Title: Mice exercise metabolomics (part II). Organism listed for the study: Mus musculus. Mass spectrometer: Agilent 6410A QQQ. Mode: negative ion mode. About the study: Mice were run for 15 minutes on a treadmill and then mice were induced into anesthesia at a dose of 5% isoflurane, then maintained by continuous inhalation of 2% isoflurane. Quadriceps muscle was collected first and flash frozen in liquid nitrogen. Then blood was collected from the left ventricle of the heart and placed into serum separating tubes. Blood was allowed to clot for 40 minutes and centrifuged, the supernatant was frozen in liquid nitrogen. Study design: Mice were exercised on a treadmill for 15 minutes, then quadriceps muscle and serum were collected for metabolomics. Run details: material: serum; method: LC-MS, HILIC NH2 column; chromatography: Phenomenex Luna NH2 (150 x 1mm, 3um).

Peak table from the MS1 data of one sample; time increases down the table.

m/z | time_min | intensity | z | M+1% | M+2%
612.015 | 19.52 | 1.0e3 | - | - | -
511.989 | 19.52 | 9.3e2 | - | - | -
198.958 | 19.52 | 8.8e2 | - | - | -
375.054 | 19.52 | 8.3e2 | - | - | -
450.951 | 19.52 | 8.1e2 | - | - | -
340.943 | 19.54 | 2.2e3 | - | - | -
529.998 | 19.54 | 2.2e3 | - | - | -
283.267 | 19.54 | 2.1e3 | - | - | -
525.983 | 19.54 | 2.1e3 | 1 | 17 | -
877.010 | 19.54 | 1.7e3 | - | - | -
607.976 | 19.54 | 1.4e3 | 1 | 33 | -
897.017 | 19.54 | 1.3e3 | - | - | -
563.967 | 19.54 | 1.2e3 | 1 | 30 | -
171.143 | 19.54 | 1.0e3 | - | - | -
469.993 | 19.54 | 8.0e2 | - | - | -
262.966 | 19.56 | 2.6e3 | - | - | -
197.042 | 19.56 | 1.8e3 | - | - | -
328.048 | 19.56 | 1.5e3 | - | - | -
371.980 | 19.56 | 1.5e3 | - | - | -
659.954 | 19.56 | 1.4e3 | 1 | 34 | -
347.067 | 19.56 | 1.3e3 | - | - | -
290.969 | 19.56 | 9.2e2 | - | - | -
891.010 | 19.56 | 8.9e2 | - | - | -
660.075 | 19.56 | 8.0e2 | - | - | -
197.046 | 19.59 | 1.6e3 | - | - | -
366.939 | 19.59 | 1.1e3 | - | - | -
283.271 | 19.61 | 2.2e3 | - | - | -
119.035 | 19.61 | 2.1e3 | - | - | -
115.081 | 19.61 | 9.7e2 | - | - | -
440.878 | 19.62 | 8.5e2 | - | - | -
234.928 | 19.64 | 3.0e3 | - | - | -
192.030 | 19.64 | 2.2e3 | - | - | -
248.979 | 19.64 | 1.7e3 | - | - | -
129.027 | 19.64 | 1.3e3 | - | - | -
229.018 | 19.64 | 8.8e2 | - | - | -
155.953 | 19.64 | 8.3e2 | - | - | -
371.984 | 19.64 | 8.1e2 | - | - | -
444.247 | 19.66 | 8.4e2 | - | - | -
255.830 | 19.67 | 1.7e3 | - | - | -
160.847 | 19.69 | 2.0e3 | - | - | -
505.279 | 19.69 | 8.7e2 | - | - | -
314.913 | 19.71 | 1.3e3 | - | - | -
199.809 | 19.71 | 1.2e3 | - | - | -
275.021 | 19.72 | 1.7e3 | - | - | -
162.843 | 19.74 | 1.7e3 | - | - | -
221.847 | 19.74 | 8.8e2 | - | - | -
164.841 | 19.74 | 8.0e2 | - | - | -
184.988 | 19.76 | 2.3e3 | - | - | -
192.028 | 19.76 | 1.5e3 | - | - | -
477.265 | 19.76 | 1.2e3 | - | - | -
196.909 | 19.76 | 1.2e3 | - | - | -
461.273 | 19.76 | 1.1e3 | - | - | -
134.896 | 19.76 | 1.0e3 | - | - | -
314.908 | 19.77 | 1.5e3 | - | - | -
311.910 | 19.77 | 1.1e3 | - | - | -
259.924 | 19.77 | 1.0e3 | - | - | -
313.912 | 19.77 | 9.8e2 | - | - | -
362.052 | 19.77 | 8.1e2 | - | - | -
366.892 | 19.79 | 1.4e3 | - | - | -
193.053 | 19.79 | 8.3e2 | - | - | -
364.893 | 19.82 | 3.0e3 | - | - | -
195.814 | 19.82 | 1.8e3 | - | - | -
261.060 | 19.82 | 1.5e3 | - | - | -
337.904 | 19.82 | 1.3e3 | - | - | -
117.020 | 19.82 | 8.3e2 | - | - | -
197.811 | 19.84 | 2.9e3 | - | - | -
229.013 | 19.84 | 8.8e2 | - | - | -
212.934 | 19.84 | 8.4e2 | - | - | -
397.540 | 19.86 | 2.7e3 | 2 | 26 | -
287.915 | 19.86 | 2.6e3 | - | - | -
214.919 | 19.86 | 1.6e3 | - | - | -
796.084 | 19.86 | 9.5e2 | - | - | -
501.273 | 19.86 | 8.6e2 | - | - | -
193.058 | 19.87 | 1.2e3 | - | - | -
292.895 | 19.89 | 2.6e3 | 1 | 33 | -
310.906 | 19.89 | 2.3e3 | - | - | -
197.814 | 19.89 | 2.1e3 | - | - | -
274.883 | 19.89 | 8.3e2 | - | - | -
444.244 | 19.89 | 8.2e2 | - | - | -
249.043 | 19.91 | 2.2e3 | - | - | -
287.919 | 19.91 | 2.2e3 | - | - | -
283.267 | 19.92 | 2.1e3 | - | - | -
299.824 | 19.92 | 1.2e3 | - | - | -
259.820 | 19.92 | 9.5e2 | - | - | -
276.934 | 19.92 | 9.5e2 | - | - | -
162.845 | 19.94 | 1.9e3 | - | - | -
257.929 | 19.94 | 1.6e3 | - | - | -
337.901 | 19.94 | 1.2e3 | - | - | -
325.022 | 19.94 | 1.1e3 | - | - | -
256.242 | 19.94 | 1.1e3 | - | - | -
472.030 | 19.94 | 9.5e2 | - | - | -
260.927 | 19.94 | 8.9e2 | - | - | -
174.066 | 19.94 | 8.5e2 | - | - | -
403.005 | 19.94 | 8.3e2 | - | - | -
195.814 | 19.96 | 1.9e3 | - | - | -
635.358 | 19.96 | 1.1e3 | 1 | 50 | 60
311.911 | 19.96 | 1.0e3 | - | - | -
338.900 | 19.96 | 9.8e2 | - | - | -
260.921 | 19.96 | 9.0e2 | - | - | -
806.984 | 19.96 | 8.1e2 | - | - | -
743.059 | 19.97 | 2.1e3 | 1 | 28 | -
272.891 | 19.97 | 1.5e3 | - | - | -
59.018 | 19.97 | 9.3e2 | - | - | -
194.912 | 19.99 | 2.6e3 | - | - | -
424.957 | 20.01 | 1.4e3 | - | - | -
244.957 | 20.02 | 2.9e3 | - | - | -
96.977 | 20.02 | 2.5e3 | - | - | -
700.968 | 20.02 | 2.2e3 | - | - | -
226.946 | 20.02 | 2.1e3 | - | - | -
558.067 | 20.02 | 2.0e3 | - | - | -
156.944 | 20.02 | 1.8e3 | - | - | -
376.951 | 20.02 | 1.7e3 | - | - | -
536.901 | 20.02 | 1.7e3 | 1 | 22 | -
366.992 | 20.02 | 1.1e3 | - | - | -
262.968 | 20.02 | 9.3e2 | - | - | -
371.978 | 20.02 | 9.3e2 | - | - | -
678.987 | 20.04 | 2.5e3 | - | - | -
283.268 | 20.04 | 2.2e3 | - | - | -
418.929 | 20.04 | 1.8e3 | - | - | -
400.916 | 20.04 | 1.6e3 | - | - | -
310.910 | 20.04 | 1.4e3 | - | - | -
476.937 | 20.04 | 1.3e3 | - | - | -
344.011 | 20.04 | 1.3e3 | - | - | -
427.031 | 20.04 | 1.2e3 | - | - | -
719.126 | 20.04 | 9.2e2 | - | - | -
352.864 | 20.04 | 9.1e2 | - | - | -
241.015 | 20.06 | 2.1e3 | - | - | -
78.963 | 20.06 | 1.8e3 | - | - | -
148.969 | 20.06 | 1.2e3 | - | - | -
501.266 | 20.07 | 8.2e2 | - | - | -
261.060 | 20.11 | 1.3e3 | - | - | -
197.811 | 20.12 | 2.2e3 | - | - | -
195.813 | 20.12 | 1.7e3 | - | - | -
297.825 | 20.12 | 1.4e3 | - | - | -
219.850 | 20.12 | 1.4e3 | - | - | -
143.112 | 20.12 | 1.2e3 | - | - | -
477.271 | 20.12 | 1.0e3 | - | - | -
259.924 | 20.12 | 9.7e2 | - | - | -
157.127 | 20.14 | 2.0e3 | - | - | -
310.906 | 20.14 | 1.9e3 | - | - | -
160.845 | 20.14 | 1.5e3 | - | - | -
366.897 | 20.14 | 1.4e3 | - | - | -
196.910 | 20.14 | 1.0e3 | - | - | -
208.075 | 20.14 | 9.9e2 | - | - | -
872.112 | 20.14 | 9.1e2 | 1 | 42 | -
364.896 | 20.16 | 1.8e3 | - | - | -
433.302 | 20.16 | 1.5e3 | - | - | -
311.916 | 20.16 | 1.3e3 | - | - | -
477.268 | 20.16 | 9.9e2 | - | - | -
325.019 | 20.16 | 9.1e2 | - | - | -
461.277 | 20.16 | 8.0e2 | - | - | -
173.961 | 20.17 | 1.8e3 | - | - | -
259.927 | 20.17 | 1.0e3 | - | - | -
196.906 | 20.17 | 9.7e2 | - | - | -
256.243 | 20.17 | 8.2e2 | - | - | -
136.940 | 20.19 | 2.6e3 | - | - | -
332.920 | 20.19 | 1.3e3 | - | - | -
335.906 | 20.19 | 1.2e3 | - | - | -
400.910 | 20.19 | 9.6e2 | - | - | -
166.983 | 20.21 | 1.8e3 | - | - | -
209.942 | 20.21 | 1.2e3 | - | - | -
275.022 | 20.21 | 1.1e3 | - | - | -
1040.037 | 20.21 | 9.2e2 | - | - | -
193.056 | 20.21 | 8.9e2 | - | - | -
184.992 | 20.22 | 3.0e3 | - | - | -
272.889 | 20.22 | 1.8e3 | 1 | 18 | 42
156.949 | 20.22 | 1.4e3 | - | - | -
157.132 | 20.22 | 1.2e3 | - | - | -
229.017 | 20.22 | 9.5e2 | - | - | -
192.029 | 20.22 | 8.6e2 | - | - | -
244.959 | 20.24 | 2.7e3 | - | - | -
372.975 | 20.24 | 2.6e3 | - | - | -
295.000 | 20.24 | 2.0e3 | - | - | -
366.939 | 20.24 | 1.1e3 | - | - | -
197.045 | 20.24 | 1.0e3 | - | - | -
156.945 | 20.24 | 9.9e2 | - | - | -
340.950 | 20.26 | 1.7e3 | - | - | -
521.987 | 20.26 | 1.7e3 | - | - | -
652.048 | 20.26 | 1.5e3 | - | - | -
792.102 | 20.26 | 1.4e3 | 1 | 29 | -
485.987 | 20.26 | 1.3e3 | - | - | -
675.952 | 20.26 | 1.1e3 | - | - | -
262.967 | 20.26 | 9.2e2 | - | - | -
782.015 | 20.27 | 1.2e3 | - | - | -
909.006 | 20.27 | 9.1e2 | - | - | -
424.011 | 20.29 | 3.1e3 | - | - | -
479.974 | 20.29 | 1.9e3 | - | - | -
545.993 | 20.29 | 1.8e3 | - | - | -
623.967 | 20.29 | 9.9e2 | - | - | -
541.992 | 20.31 | 1.4e3 | - | - | -
174.964 | 20.31 | 1.3e3 | - | - | -
119.035 | 20.32 | 2.2e3 | - | - | -
502.514 | 20.32 | 1.8e3 | 2 | 57 | -
512.521 | 20.32 | 1.8e3 | - | - | -
211.002 | 20.32 | 1.8e3 | - | - | -
346.059 | 20.32 | 1.7e3 | - | - | -
741.097 | 20.32 | 1.1e3 | - | - | -
1024.039 | 20.32 | 8.7e2 | - | - | -
399.101 | 20.34 | 3.1e3 | - | - | -
344.040 | 20.34 | 2.7e3 | - | - | -
